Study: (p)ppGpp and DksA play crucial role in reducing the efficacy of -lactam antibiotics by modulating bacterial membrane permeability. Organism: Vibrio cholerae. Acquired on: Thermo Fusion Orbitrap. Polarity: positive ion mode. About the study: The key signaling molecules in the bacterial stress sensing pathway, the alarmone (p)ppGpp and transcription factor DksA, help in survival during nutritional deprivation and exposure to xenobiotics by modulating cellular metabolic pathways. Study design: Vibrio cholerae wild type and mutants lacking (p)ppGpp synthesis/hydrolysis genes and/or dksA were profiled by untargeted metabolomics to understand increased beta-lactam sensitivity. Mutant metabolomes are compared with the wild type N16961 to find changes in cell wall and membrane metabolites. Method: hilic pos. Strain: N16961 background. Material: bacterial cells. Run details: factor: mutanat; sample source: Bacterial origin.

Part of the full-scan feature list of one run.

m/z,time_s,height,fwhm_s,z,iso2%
139.0503,8,5.4e3,9,-,-
532.5324,10,6.5e3,46,-,-
139.0696,15,6.1e3,44,-,-
894.4073,15,5.4e3,44,-,-
766.3091,17,6.2e3,48,-,-
382.6700,19,7.0e3,43,-,-
257.2476,20,5.5e3,25,-,-
189.8900,22,5.9e3,14,-,-
436.6339,24,5.3e3,14,-,-
502.2648,26,5.3e3,35,-,-
226.1802,29,6.4e3,16,-,-
331.7618,31,5.7e3,21,-,-
248.1857,31,5.4e3,12,-,-
510.3275,31,5.3e3,28,-,-
764.3489,31,5.3e3,30,-,-
453.1675,33,8.5e3,41,-,-
782.8077,33,6.0e3,18,-,-
133.0860,33,5.4e3,28,-,-
719.3960,35,5.4e3,41,-,-
273.1099,35,5.3e3,34,-,-
891.4489,35,5.3e3,23,-,-
221.1384,36,6.5e3,35,-,-
289.2375,36,6.0e3,27,-,-
955.1981,36,5.3e3,14,-,-
760.2197,38,5.9e3,18,-,-
659.4402,38,5.6e3,18,-,-
855.5785,38,5.2e3,18,-,-
966.2171,40,5.9e3,16,-,-
873.4775,40,5.8e3,21,-,-
477.6298,40,5.4e3,14,-,-
263.2493,42,5.3e3,23,-,-
886.4935,43,6.0e3,21,-,-
663.4354,43,5.5e3,20,-,-
132.1020,43,5.4e3,14,-,-
482.4054,43,5.2e3,14,-,-
511.1942,45,5.7e3,25,-,-
189.8900,45,5.6e3,14,-,-
139.0503,47,6.5e3,30,-,-
343.2246,47,5.9e3,21,-,-
137.0459,49,6.2e3,34,-,-
392.2282,50,5.2e3,20,-,-
663.4537,52,4.8e4,9,1,-
461.1971,54,7.7e4,7,-,-
488.3254,54,7.4e4,7,-,-
440.2678,54,7.3e4,7,-,-
444.2991,54,7.2e4,5,-,-
389.0949,54,7.0e4,7,-,-
437.1971,54,6.0e4,7,-,-
364.3422,54,5.6e4,7,-,-
583.3054,54,4.6e4,5,-,-
344.2254,54,4.5e4,5,-,-
357.2402,54,3.6e4,9,-,-
563.2081,54,2.6e4,7,-,-
508.3186,54,1.4e4,7,-,-
375.0793,54,1.4e4,9,-,-
347.3156,54,1.1e4,7,-,-
468.3896,56,7.0e4,5,-,-
592.3725,56,3.2e4,7,-,-
509.2547,56,2.9e4,7,-,-
708.5175,56,2.1e4,9,-,-
311.2581,58,5.5e4,7,-,-
777.5385,58,5.1e4,7,-,-
732.5184,58,2.7e4,7,-,-
646.4443,58,2.0e4,7,-,-
636.3989,58,2.0e4,7,-,-
706.5024,59,5.1e4,7,-,-
780.5383,59,1.6e4,7,-,-
797.4139,61,4.4e4,9,-,-
738.3359,63,7.9e4,5,-,-
662.4765,63,7.8e4,9,-,-
350.3263,64,5.4e4,9,-,-
690.5064,64,3.6e4,9,-,-
284.2949,64,2.4e4,12,-,-
503.3341,66,8.0e4,7,-,-
373.3510,66,7.0e4,11,-,-
348.3110,66,5.7e4,7,-,-
431.7046,66,5.3e4,5,-,-
391.2235,66,4.4e4,10,-,-
439.1989,66,3.8e4,7,-,-
325.2376,66,3.6e4,5,-,-
416.3155,66,3.0e4,7,-,-
644.4940,68,7.9e4,5,-,-
658.5095,68,7.9e4,5,-,-
494.2531,68,7.3e4,7,-,-
105.8996,68,7.1e4,7,-,-
628.4993,68,6.2e4,7,-,-
105.0700,68,6.0e4,7,-,-
672.5256,68,5.9e4,7,-,-
299.1488,68,5.7e4,7,-,-
108.1840,68,5.5e4,7,-,-
688.5194,68,5.3e4,7,-,-
528.2949,68,5.1e4,9,-,-
263.1278,68,5.1e4,11,-,-
91.0543,68,4.9e4,7,-,-
489.3182,68,4.9e4,7,-,-
117.0699,68,4.8e4,7,-,-
147.0652,68,4.6e4,7,-,-
445.2932,68,4.5e4,10,-,-
517.2791,68,4.4e4,7,-,-
165.0758,68,3.9e4,7,-,-
106.0200,68,3.2e4,7,-,-
103.0543,68,2.9e4,7,-,-
110.6285,68,2.6e4,9,-,-
115.0542,68,2.1e4,7,-,-
108.3911,68,1.8e4,7,-,-
110.6297,68,1.6e4,7,-,-
450.3796,70,6.8e4,9,-,-
435.6478,70,6.0e4,12,-,-
746.5622,70,5.5e4,7,-,-
430.8551,70,5.2e4,7,-,-
455.7410,70,4.5e4,9,-,-
790.5879,70,3.7e4,7,-,-
450.6148,70,3.5e4,9,-,-
400.2128,70,3.1e4,9,-,-
534.3077,70,2.4e4,16,-,-
515.2639,70,2.4e4,9,-,-
526.4093,70,2.3e4,9,-,-
471.3066,70,2.2e4,5,-,-
725.5203,72,5.2e4,5,-,-
429.1911,72,5.0e4,7,-,-
667.4784,72,4.6e4,7,-,-
551.1441,72,4.0e4,7,-,-
256.2635,72,3.9e4,9,-,-
748.0358,72,3.7e4,5,-,-
297.1333,72,3.6e4,9,-,-
443.2774,72,2.5e4,11,-,-
791.5598,72,2.4e4,7,-,-
712.0065,72,2.1e4,7,-,-
527.2043,73,7.8e4,7,-,-
500.2983,73,5.9e4,7,-,-
447.2012,73,5.2e4,7,-,-
469.1624,73,5.1e4,5,-,-
528.3297,73,3.8e4,7,-,-
459.2495,73,3.7e4,12,-,-
533.7179,73,2.4e4,7,3,-
309.2272,73,2.2e4,7,-,-
123.0805,73,2.1e4,7,-,-
457.2558,75,5.4e4,7,-,-
464.2282,75,3.6e4,7,-,-
139.9147,75,3.3e4,7,-,-
289.1412,75,2.6e4,7,-,-
485.1570,75,2.6e4,7,-,-
115.0754,75,1.2e4,7,-,-
304.1756,75,1.1e4,9,-,-
102.1278,75,9.3e3,7,-,-
114.8928,77,4.8e4,5,-,-
403.1730,77,2.8e4,7,-,-
181.0277,77,2.6e4,9,-,-
83.0605,77,1.3e4,11,-,-
748.5127,79,7.4e4,9,1,-
670.4674,79,5.0e4,9,-,-
636.4606,80,5.8e4,5,-,-
585.3747,80,4.6e4,7,-,-
733.5207,80,4.4e4,7,-,-
746.4967,80,4.3e4,9,1,-
244.1908,80,3.6e4,9,-,-
549.4876,80,2.5e4,9,-,-
844.5105,80,2.2e4,9,-,-
318.1912,80,1.7e4,23,-,-
260.2585,82,8.2e4,5,-,-
242.2842,82,8.0e4,7,-,-
474.2593,82,8.0e4,7,-,-
520.3328,82,8.0e4,5,-,-
272.2586,82,7.9e4,7,-,-
321.1309,82,7.5e4,7,-,-
466.2927,82,7.1e4,5,-,-
564.3591,82,6.8e4,5,-,-
300.2898,82,6.8e4,7,-,-
468.3083,82,6.7e4,5,-,-
652.4115,82,6.4e4,5,-,-
496.3037,82,6.2e4,7,-,-
842.4943,82,6.1e4,7,-,-
440.2768,82,5.6e4,5,-,-
393.2399,82,5.6e4,7,-,-
660.8602,82,5.1e4,7,-,-
457.4002,82,5.0e4,5,-,-
316.2848,82,4.9e4,7,-,-
648.3806,82,4.9e4,5,-,-
285.2423,82,4.9e4,14,-,-
738.9498,82,4.8e4,7,-,-
376.3423,82,4.4e4,5,-,-
344.2545,82,4.1e4,7,-,-
716.9369,82,3.9e4,7,-,-
738.4480,82,3.1e4,9,-,-
872.5425,82,2.9e4,7,-,-
497.2359,82,2.9e4,7,-,-
328.3213,82,2.9e4,7,-,-
681.4882,82,2.8e4,11,-,-
348.3108,82,2.6e4,7,-,-
401.2621,82,2.2e4,9,-,-
344.2279,84,7.5e4,7,-,-
273.0707,84,6.7e4,7,-,-
384.2877,84,6.7e4,7,-,-
606.8713,84,6.6e4,7,-,-
275.4855,84,6.2e4,7,-,-
468.2719,84,6.2e4,7,-,-
650.3962,84,6.1e4,7,2,-
540.3302,84,5.2e4,9,-,-
300.2018,84,4.7e4,16,-,-
274.2217,84,4.7e4,9,-,-
442.2565,84,4.6e4,7,-,-
616.8345,84,3.6e4,5,-,-
604.3538,84,3.5e4,7,-,-
572.8077,84,3.2e4,5,-,-
428.2772,84,3.0e4,7,-,-
256.2637,84,2.7e4,7,-,-
274.3262,84,2.7e4,7,-,-
485.2577,84,1.3e4,48,-,-
556.2205,86,6.6e4,9,-,-
528.1888,86,6.3e4,9,-,-
514.2306,86,4.5e4,9,-,-
604.1371,86,2.9e4,5,-,-
453.3435,87,8.0e4,14,-,-
181.0285,87,6.5e4,21,-,-
316.2231,87,2.9e4,16,-,-
249.9337,87,8.7e3,14,-,-
140.0020,89,7.8e4,23,-,-
227.1754,89,6.8e4,16,1,-
195.1227,89,6.0e4,16,1,-
233.0786,89,4.3e4,14,-,-
566.4276,89,4.2e4,9,1,-
285.2286,89,2.7e4,11,-,-
165.0509,89,2.0e4,25,-,-
158.0125,89,2.0e4,27,-,-
491.2993,89,1.7e4,14,-,-
265.1312,89,1.6e4,12,-,-
164.9351,89,1.6e4,16,-,-
398.3126,89,1.4e4,11,3,-
679.5115,89,1.0e4,9,-,-
324.7115,89,7.4e3,14,-,-
184.1444,89,7.3e3,16,-,-
146.0812,89,6.3e3,14,-,-
764.5434,89,6.0e3,9,-,-
234.9172,91,4.2e4,23,-,-
394.6492,91,3.1e4,16,-,-
138.0914,91,2.0e4,12,-,-
414.6181,91,1.5e4,14,-,-
340.6854,91,1.5e4,14,-,-
315.2530,91,1.4e4,12,-,-
560.4855,91,1.4e4,14,-,-
330.2388,91,1.2e4,12,-,-
620.4415,91,9.7e3,12,-,-
176.8753,91,9.0e3,11,-,-
526.5406,91,7.8e3,12,-,-
247.2268,91,7.0e3,9,-,-
98.9755,91,6.9e3,7,-,-
548.5064,91,6.7e3,11,-,-
265.1547,91,6.5e3,12,-,-
172.8514,91,6.5e3,12,-,-
123.0554,93,8.2e4,16,-,-
262.7580,93,6.3e4,18,-,-
320.7167,93,3.5e4,16,-,-
313.2139,93,3.0e4,25,-,-
318.7196,93,2.6e4,16,-,-
264.7554,93,2.5e4,16,-,-
218.9433,93,2.4e4,23,-,-
470.5792,93,2.2e4,16,-,-
322.7139,93,2.2e4,16,-,-
408.6260,93,1.8e4,18,-,-
271.1306,93,1.7e4,19,-,-
488.5506,93,1.4e4,14,-,-
120.9663,93,1.2e4,18,-,-
248.7813,93,1.2e4,20,-,-
134.0812,93,1.1e4,12,-,-
454.6048,93,1.1e4,18,-,-
94.9297,93,1.0e4,11,-,-
236.9153,93,9.4e3,16,-,-
304.7428,93,9.0e3,16,-,-
885.4575,93,8.4e3,12,-,-
168.1231,93,8.3e3,12,-,-
297.2402,93,8.2e3,25,-,-
284.8054,93,8.2e3,12,-,-
365.7073,93,7.6e3,12,-,-
528.5374,93,7.5e3,11,-,-
435.6451,93,7.2e3,9,-,-
271.8059,93,7.1e3,11,-,-
282.2791,93,6.6e3,12,-,-
413.2170,93,6.6e3,19,-,-
441.3073,93,6.0e3,18,-,-
104.9924,93,5.8e3,12,-,-
336.6906,95,6.5e4,18,-,-
334.6934,95,4.4e4,16,-,-
338.6880,95,4.2e4,18,-,-
189.0524,95,3.6e4,14,-,-
412.6206,95,3.0e4,21,-,-
231.0993,95,3.0e4,32,-,-
122.9246,95,2.4e4,28,-,-
468.5817,95,2.4e4,16,-,-
297.1327,95,2.3e4,20,-,-
151.0965,95,2.1e4,18,-,-
188.8252,95,1.9e4,18,-,-
378.6752,95,1.2e4,12,-,-
452.6078,95,1.1e4,18,-,-
391.2844,95,9.2e3,43,-,-
663.4539,95,9.2e3,37,-,-
634.4182,95,7.6e3,12,-,-
602.4704,95,6.7e3,12,-,-
513.5723,95,6.6e3,11,-,-
89.0598,95,6.5e3,7,-,-
287.2218,95,6.4e3,14,-,-
118.1227,95,6.0e3,11,-,-
308.8498,95,5.8e3,11,-,-
354.2258,95,5.5e3,12,-,-
75.0999,95,5.5e3,9,-,-
260.7609,96,6.1e4,18,-,-
410.6233,96,4.1e4,16,-,-
186.8283,96,3.3e4,18,-,-
246.7840,96,2.9e4,18,-,-
484.5557,96,2.3e4,14,-,-
392.6519,96,2.0e4,18,-,-
287.7798,96,1.9e4,14,-,-
299.1983,96,1.9e4,28,-,-
544.5117,96,1.6e4,12,-,-
202.2166,96,1.6e4,18,-,-
472.5764,96,1.5e4,14,-,-
361.7125,96,1.3e4,14,-,-
542.5142,96,1.3e4,12,-,-
251.9494,96,1.2e4,11,-,-
220.9015,96,1.1e4,12,-,-
380.6724,96,1.1e4,12,-,-
546.5090,96,1.1e4,14,-,-
562.4830,96,1.1e4,14,-,-
437.6422,96,1.0e4,12,-,-
170.8544,96,9.6e3,18,-,-
421.6684,96,9.5e3,11,-,-
534.2910,96,8.4e3,21,-,-
439.6395,96,8.2e3,12,-,-
474.5740,96,8.1e3,9,-,-
758.2216,96,7.5e3,16,-,-
906.3865,96,7.5e3,12,-,-
98.9189,96,7.4e3,20,-,-
100.1122,96,7.2e3,27,-,-
448.2542,96,7.1e3,18,-,-
215.1254,96,6.6e3,12,-,-
292.2200,96,6.3e3,35,-,-
376.6781,96,6.3e3,11,-,-
490.5480,96,5.7e3,11,-,-
632.4209,96,5.5e3,11,-,-
556.2756,96,5.5e3,16,-,-
293.1748,96,5.3e3,16,-,-
396.6467,98,2.6e4,16,-,-
244.7869,98,2.6e4,18,-,-
486.5531,98,2.3e4,14,-,-
297.0584,98,1.7e4,44,-,-
363.7097,98,1.7e4,14,-,-
261.0736,98,1.6e4,7,-,-
435.3161,98,1.5e4,12,-,-
213.8473,98,1.5e4,14,-,-
289.7769,98,1.5e4,12,-,-
69.0449,98,1.3e4,12,-,-
347.7357,98,1.1e4,14,-,-
618.4442,98,1.1e4,14,-,-
558.4881,98,1.1e4,14,-,-
466.5844,98,1.0e4,12,-,-
495.6008,98,8.4e3,11,-,-
505.1836,98,7.1e3,16,-,-
901.4313,98,6.9e3,11,-,-
268.8315,98,6.8e3,14,-,-
132.1020,98,6.7e3,19,-,-
497.5984,98,6.6e3,11,-,-
903.4285,98,6.6e3,12,-,-
104.0707,98,6.3e3,16,-,-
502.2437,98,5.7e3,7,-,-
255.2432,98,5.7e3,14,-,-
419.6712,98,5.7e3,11,-,-
114.8939,100,4.6e4,19,-,-
867.3716,100,4.4e4,7,1,-
484.2542,100,3.4e4,46,-,-
139.9147,100,2.7e4,14,-,-
116.8910,100,2.0e4,18,-,-
96.9219,100,1.8e4,23,-,-
846.4424,100,1.8e4,14,-,-
245.0996,100,1.2e4,11,-,-
456.1687,100,1.2e4,14,-,-
345.7383,100,1.1e4,12,-,-
79.9898,100,1.0e4,21,-,-
866.5248,100,9.2e3,16,-,-
116.0529,100,7.4e3,28,-,-
721.5064,100,7.4e3,14,-,-
252.1806,100,6.8e3,34,-,-
883.4597,100,6.5e3,9,-,-
436.2543,100,6.0e3,19,-,-
551.1447,100,5.7e3,12,-,-
838.6431,102,1.9e4,9,-,-
836.6456,102,1.4e4,7,-,-
861.5697,102,1.4e4,11,-,-
859.5728,102,1.3e4,18,-,-
845.5960,102,1.3e4,11,-,-
863.5671,102,1.2e4,9,-,-
857.5754,102,1.1e4,11,-,-
880.5024,102,1.0e4,16,-,-
822.6693,102,1.0e4,12,-,-
80.0207,102,9.9e3,12,-,-
864.5281,102,9.7e3,14,-,-
882.4993,102,9.4e3,18,-,-
824.6662,102,8.7e3,16,-,-
841.6016,102,8.2e3,12,-,-
878.5045,102,7.3e3,11,-,-
834.6491,102,7.3e3,11,-,-
430.2437,102,6.9e3,23,-,-
